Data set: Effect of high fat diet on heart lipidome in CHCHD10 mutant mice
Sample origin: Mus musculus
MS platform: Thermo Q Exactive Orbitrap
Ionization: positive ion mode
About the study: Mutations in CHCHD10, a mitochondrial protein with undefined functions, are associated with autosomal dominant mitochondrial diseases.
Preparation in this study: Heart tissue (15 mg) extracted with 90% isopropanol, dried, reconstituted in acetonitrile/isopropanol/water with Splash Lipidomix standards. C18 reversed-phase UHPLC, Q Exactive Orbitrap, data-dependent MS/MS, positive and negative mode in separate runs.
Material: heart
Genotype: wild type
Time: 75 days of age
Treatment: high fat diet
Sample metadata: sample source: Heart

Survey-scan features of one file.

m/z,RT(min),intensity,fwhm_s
1165.7650,20.90,5.7e5,9
1187.7485,20.90,4.6e5,21
800.6693,20.90,4.4e5,13
1178.0965,20.90,3.7e5,6
732.6247,20.90,3.6e5,7
867.6098,20.90,2.6e5,10
365.3048,20.90,2.5e5,12
568.5663,20.93,2.8e6,10
590.5474,20.93,7.0e5,8
738.6254,20.93,3.6e5,13
800.5541,20.93,2.6e5,10
996.3095,20.95,4.9e5,10
1188.7511,20.95,3.9e5,13
651.5336,20.95,3.7e5,24
712.5856,20.97,2.4e6,8
717.5414,20.97,1.1e6,8
1173.7686,20.97,5.8e5,12
742.6170,20.97,3.7e5,15
832.6203,20.97,3.6e5,8
733.5176,20.97,3.5e5,10
635.5412,20.97,2.5e5,13
627.5351,20.99,5.0e6,10
644.5609,20.99,3.7e6,13
649.5163,20.99,3.1e6,13
669.5450,20.99,2.1e6,8
341.3047,20.99,1.9e6,10
653.5501,20.99,1.6e6,11
670.5764,20.99,1.4e6,10
902.6989,20.99,1.0e6,10
675.5322,20.99,9.1e5,10
665.4901,20.99,7.8e5,15
822.6410,20.99,5.4e5,8
311.2366,20.99,4.4e5,8
728.6191,20.99,4.2e5,7
771.6378,20.99,2.8e5,14
1190.0986,20.99,2.6e5,11
683.5009,21.01,1.3e6,13
624.5557,21.01,1.0e6,18
624.6021,21.01,3.3e5,7
733.5576,21.01,2.4e5,15
602.5478,21.03,4.6e6,11
667.5267,21.03,4.4e6,11
806.6046,21.03,2.7e6,11
828.6482,21.03,1.8e6,18
796.5826,21.03,1.1e6,11
800.6156,21.03,8.2e5,11
756.6333,21.03,6.0e5,17
389.3047,21.03,3.8e5,10
850.6310,21.03,3.5e5,12
681.6860,21.03,3.3e5,8
716.6144,21.03,3.3e5,23
776.5052,21.03,3.0e5,7
730.6350,21.03,2.7e5,8
1182.1077,21.03,2.7e5,5
785.2323,21.03,2.5e5,7
774.6002,21.05,4.2e6,11
709.5165,21.05,2.5e6,11
671.5577,21.05,1.2e6,10
758.6044,21.05,1.1e6,11
650.5714,21.05,9.4e5,11
782.6491,21.05,6.3e5,17
618.5218,21.05,6.2e5,10
629.5123,21.05,5.7e5,21
664.6221,21.05,5.0e5,11
655.5271,21.05,5.0e5,11
646.5467,21.05,3.5e5,10
748.5849,21.07,3.3e6,9
612.5922,21.07,1.9e6,12
828.5885,21.07,7.5e5,11
632.5978,21.07,5.1e5,18
676.5332,21.07,4.6e5,15
654.5795,21.07,3.7e5,14
818.5636,21.07,3.4e5,13
770.5660,21.09,1.1e6,8
603.5234,21.09,9.3e5,10
634.5742,21.09,7.5e5,11
745.6218,21.09,3.3e5,9
282.2791,21.09,3.2e5,12
728.6002,21.09,2.8e5,37
992.7605,21.09,2.7e5,11
587.5484,21.11,5.6e6,10
816.7017,21.11,4.1e6,11
624.6422,21.11,1.3e6,8
830.6612,21.11,1.0e6,17
609.6048,21.11,9.6e5,10
960.7337,21.11,9.6e5,10
852.6832,21.11,9.6e5,11
824.6162,21.11,8.7e5,8
982.7160,21.11,8.5e5,11
838.6812,21.11,7.4e5,14
610.6272,21.11,7.2e5,8
1130.1263,21.11,6.4e5,7
1152.1074,21.11,5.4e5,7
310.3103,21.11,3.4e5,8
588.5714,21.13,4.0e6,10
628.5635,21.13,3.5e6,10
638.6556,21.13,2.4e6,11
607.5856,21.13,2.4e6,10
623.6195,21.13,1.2e6,12
876.6836,21.13,9.0e5,11
764.6390,21.13,8.0e5,13
792.6688,21.13,6.5e5,7
618.5456,21.13,5.8e5,11
623.5010,21.13,5.2e5,10
1158.7853,21.13,3.7e5,10
1136.8025,21.13,3.6e5,10
626.5358,21.13,3.2e5,11
650.6185,21.13,2.8e5,10
736.5408,21.13,2.6e5,12
856.6783,21.13,2.5e5,12
832.6631,21.15,3.2e6,8
810.6824,21.15,1.6e6,10
387.2891,21.15,6.9e5,10
848.6369,21.15,3.8e5,8
790.6566,21.15,3.6e5,6
874.7346,21.15,3.0e5,10
639.4743,21.15,2.5e5,8
827.6995,21.17,2.9e6,16
804.6463,21.17,5.2e5,10
522.5247,21.17,3.2e5,8
795.6098,21.17,2.8e5,11
735.5322,21.17,2.5e5,11
831.6636,21.19,5.2e5,17
849.6811,21.19,4.2e5,12
703.5468,21.19,2.5e5,16
811.6636,21.21,1.1e6,10
568.5653,21.21,1.1e6,10
698.5925,21.21,7.4e5,25
553.3896,21.21,4.5e5,57
590.5489,21.21,3.4e5,7
754.6546,21.21,3.3e5,18
685.4354,21.21,3.1e5,14
880.6765,21.21,3.0e5,8
839.6831,21.21,2.6e5,13
806.6468,21.23,5.2e6,8
833.7094,21.23,2.5e6,12
822.6219,21.23,7.2e5,7
855.6935,21.23,4.8e5,10
858.6369,21.23,4.6e5,10
784.6656,21.25,3.7e6,10
908.6427,21.25,1.2e6,11
766.6546,21.25,1.0e6,10
839.6384,21.25,1.0e6,10
881.6231,21.25,3.3e5,8
604.6028,21.25,2.6e5,8
658.5108,21.25,2.4e5,14
719.5586,21.27,7.4e5,17
774.6366,21.27,5.8e5,11
891.6545,21.27,4.7e5,8
743.7050,21.27,2.7e5,5
824.1667,21.27,2.6e5,5
652.5516,21.29,2.4e6,10
704.6175,21.29,6.8e5,7
1160.0003,21.29,3.8e5,6
678.5662,21.31,2.7e6,8
714.6030,21.31,2.1e6,10
607.4696,21.31,1.7e6,8
1186.0171,21.31,1.6e6,8
878.6992,21.31,1.1e6,11
628.5374,21.31,9.1e5,10
828.6853,21.31,5.7e5,22
287.2365,21.31,4.8e5,8
752.5050,21.31,4.7e5,10
569.5134,21.31,4.3e5,8
657.5076,21.31,3.7e5,10
780.6684,21.31,3.0e5,11
808.6201,21.33,5.0e6,10
551.5029,21.33,5.0e6,8
912.7059,21.33,1.9e6,12
830.6026,21.33,1.3e6,11
361.2732,21.33,1.3e6,8
832.6189,21.33,1.1e6,10
671.5600,21.33,9.8e5,8
655.5646,21.33,6.7e5,8
844.6423,21.33,4.6e5,11
672.5913,21.33,4.5e5,11
703.4911,21.33,3.9e5,12
917.6626,21.33,3.9e5,17
746.3247,21.33,3.0e5,12
831.6954,21.33,2.8e5,11
852.5851,21.33,2.8e5,22
677.5473,21.33,2.5e5,7
1185.8104,21.33,2.4e5,19
595.5293,21.35,3.7e6,10
629.5499,21.35,3.5e6,15
646.5760,21.35,1.5e6,11
651.5315,21.35,1.2e6,11
654.6024,21.35,4.3e5,12
856.6768,21.35,3.8e5,10
798.6338,21.35,3.7e5,11
895.6812,21.35,3.3e5,7
1167.7811,21.35,2.8e5,16
1130.2948,21.35,2.7e5,8
474.4022,21.35,2.6e5,31
854.6011,21.35,2.5e5,13
725.3959,21.37,1.4e6,11
1193.7954,21.37,5.4e5,20
712.6087,21.37,4.8e5,30
735.5143,21.37,2.5e5,12
621.5447,21.39,5.1e6,10
918.6971,21.39,8.0e5,8
711.5138,21.39,6.8e5,11
769.5563,21.39,3.2e5,6
746.6405,21.39,2.8e5,18
265.2522,21.39,2.5e5,5
704.5817,21.41,2.2e6,10
728.5041,21.41,1.3e6,13
852.6826,21.41,1.0e6,11
702.4882,21.41,9.6e5,12
701.4847,21.41,3.8e5,10
680.6180,21.43,7.7e5,18
854.6970,21.43,4.6e5,11
705.4966,21.43,2.4e5,8
365.3047,21.45,9.6e5,8
793.6137,21.45,4.3e5,31
1070.3269,21.45,3.7e5,8
738.6237,21.45,2.8e5,16
829.6523,21.47,1.0e6,9
834.6380,21.47,5.1e5,9
833.6021,21.47,4.0e5,9
1194.8000,21.47,3.7e5,17
598.5592,21.47,3.2e5,7
754.5193,21.47,2.5e5,7
810.6363,21.49,1.7e6,8
685.5169,21.49,1.6e6,11
647.5594,21.49,1.2e6,11
367.3203,21.49,6.3e5,8
794.6145,21.49,3.5e5,9
632.5375,21.51,3.7e6,11
695.7015,21.51,3.1e6,11
974.7496,21.51,2.0e6,8
638.6169,21.51,1.6e6,11
652.6340,21.51,1.1e6,9
996.7310,21.51,9.9e5,11
552.5715,21.51,5.9e5,9
264.2681,21.51,4.8e5,9
861.6748,21.51,3.1e5,18
719.7017,21.51,3.1e5,11
706.6327,21.51,2.6e5,7
337.2732,21.53,3.2e6,11
681.6858,21.53,2.6e6,9
1188.1560,21.53,2.1e6,7
558.5604,21.53,1.5e6,8
578.6589,21.53,9.6e5,11
667.6675,21.53,9.1e5,8
733.7168,21.53,8.3e5,9
701.5413,21.53,7.2e5,8
704.6656,21.53,3.4e5,13
610.5924,21.53,2.6e5,7
684.5704,21.55,1.2e6,12
747.7326,21.55,1.1e6,11
690.6486,21.55,6.5e5,13
758.6046,21.57,2.2e6,12
752.6390,21.57,5.2e5,14
784.6203,21.57,4.4e5,20
897.7142,21.57,3.6e5,19
844.6778,21.59,4.3e6,14
732.5888,21.59,1.8e6,9
714.6033,21.59,7.6e5,9
726.6239,21.59,6.0e5,15
728.5807,21.59,3.7e5,7
920.7090,21.59,3.0e5,12
818.6624,21.61,4.2e6,9
721.7172,21.61,1.5e6,8
707.7019,21.61,1.1e6,9
584.5761,21.61,5.1e5,9
693.6859,21.61,5.0e5,8
754.5709,21.61,4.8e5,9
863.6964,21.61,3.9e5,13
727.5561,21.61,3.7e5,6
719.5581,21.61,2.6e5,7
894.6934,21.63,2.7e6,9
841.7150,21.63,2.5e6,13
658.5529,21.63,1.9e6,11
693.5423,21.63,1.5e6,9
830.7066,21.63,8.5e5,8
840.6450,21.63,4.7e5,9
1052.7883,21.63,2.6e5,13
688.5869,21.65,3.9e6,9
803.6995,21.65,1.4e6,9
664.6316,21.65,1.1e6,9
874.6523,21.65,1.1e6,12
798.6809,21.65,1.0e6,9
802.6345,21.65,8.5e5,11
678.6503,21.65,6.6e5,9
709.5153,21.65,4.5e5,9
780.6678,21.65,4.2e5,7
774.6338,21.65,3.9e5,9
866.6603,21.65,3.7e5,18
781.6700,21.65,3.5e5,15
1031.7272,21.65,2.5e5,12
905.6691,21.67,9.5e5,11
896.6397,21.67,5.4e5,14
808.5845,21.67,3.8e5,15
575.5033,21.67,3.2e5,11
853.6540,21.69,4.0e6,8
838.1824,21.69,1.5e6,8
1026.7734,21.69,7.3e5,9
1024.7650,21.69,6.3e5,8
768.6283,21.69,4.6e5,9
769.6316,21.69,4.2e5,8
914.6160,21.69,3.0e5,12
842.1549,21.69,2.8e5,6
834.6720,21.69,2.5e5,8
760.6198,21.71,8.6e5,9
880.1709,21.71,4.3e5,8
785.6246,21.71,3.1e5,19
938.6346,21.71,2.9e5,12
922.6588,21.73,2.5e6,12
895.6389,21.73,5.5e5,12
1007.6375,21.73,3.9e5,13
654.5531,21.73,3.2e5,10
870.6939,21.75,2.7e6,10
385.2733,21.75,1.5e6,10
740.6411,21.75,1.1e6,11
1054.7847,21.75,3.7e5,11
666.5659,21.75,3.2e5,10
892.6747,21.75,2.6e5,8
467.3730,21.75,2.5e5,11
670.5765,21.77,3.3e6,8
626.5716,21.77,1.3e6,10
675.5321,21.77,1.1e6,10
691.5050,21.77,4.7e5,10
692.5815,21.77,3.0e5,12
745.5955,21.77,2.7e5,12
600.5558,21.77,2.7e5,8
605.5132,21.77,2.6e5,11
718.5975,21.77,2.4e5,10
766.6555,21.79,2.1e6,12
652.5874,21.79,1.4e6,14
631.5274,21.79,9.7e5,8
657.5427,21.79,7.9e5,12
771.6111,21.79,6.0e5,11
646.5769,21.79,5.4e5,11
389.3047,21.79,5.1e5,17
651.5327,21.79,4.3e5,13
1076.7914,21.79,3.6e5,8
591.5342,21.79,3.4e5,11
493.3887,21.79,2.6e5,11
666.6392,21.81,2.3e6,10
688.6212,21.81,9.4e5,10
850.6737,21.81,5.5e5,8
792.6711,21.83,1.6e6,12
580.6391,21.83,1.1e6,12
797.6263,21.83,4.5e5,12
810.6817,21.83,3.5e5,13
596.5980,21.85,1.4e6,9
784.6653,21.85,4.8e5,14
618.5784,21.85,3.7e5,9
740.6159,21.85,3.0e5,6
721.5738,21.87,9.8e5,10
773.6537,21.87,3.5e5,12
649.6323,21.87,3.4e5,8
737.5477,21.87,2.9e5,11
824.6140,21.87,2.5e5,8
716.6185,21.89,2.0e6,10
640.6236,21.89,1.9e6,13
714.6037,21.89,7.5e5,8
852.6473,21.89,6.6e5,7
719.5597,21.89,3.7e5,7
678.6030,21.89,3.4e5,11
695.5581,21.91,4.3e6,8
672.5926,21.91,2.7e6,12
677.5477,21.91,2.2e6,11
711.5319,21.91,9.4e5,8
662.6053,21.91,7.6e5,12
709.7176,21.91,5.9e5,8
637.5560,21.91,5.5e5,10
660.6298,21.91,4.7e5,10
693.5196,21.91,4.4e5,11
652.6332,21.91,3.7e5,8
832.6752,21.91,3.6e5,10
764.5226,21.91,2.4e5,10
653.5482,21.93,1.1e6,10
797.4538,21.93,2.5e5,7
674.5775,21.93,2.4e5,12
655.5675,21.95,3.9e6,11
648.5921,21.95,9.7e5,10
858.6931,21.95,4.2e5,8
628.5519,21.97,1.1e6,11
819.7218,21.97,4.3e5,8
928.7608,21.97,3.5e5,16
834.6786,21.99,4.8e6,8
654.5676,21.99,4.2e6,10
812.6968,21.99,3.7e6,8
794.6857,21.99,1.1e6,8
659.5237,21.99,7.2e5,7
851.6968,21.99,6.9e5,10
651.5326,21.99,5.6e5,11
902.7435,21.99,4.3e5,17
850.6533,21.99,4.3e5,7
694.7178,22.01,5.7e6,10
829.7151,22.01,4.4e6,11
680.7021,22.01,2.5e6,8
666.6856,22.01,7.3e5,10
646.5765,22.01,6.6e5,10
361.2734,22.01,6.0e5,8
387.2890,22.01,3.5e5,17
652.6731,22.03,3.5e5,10
856.7146,22.03,3.1e5,11
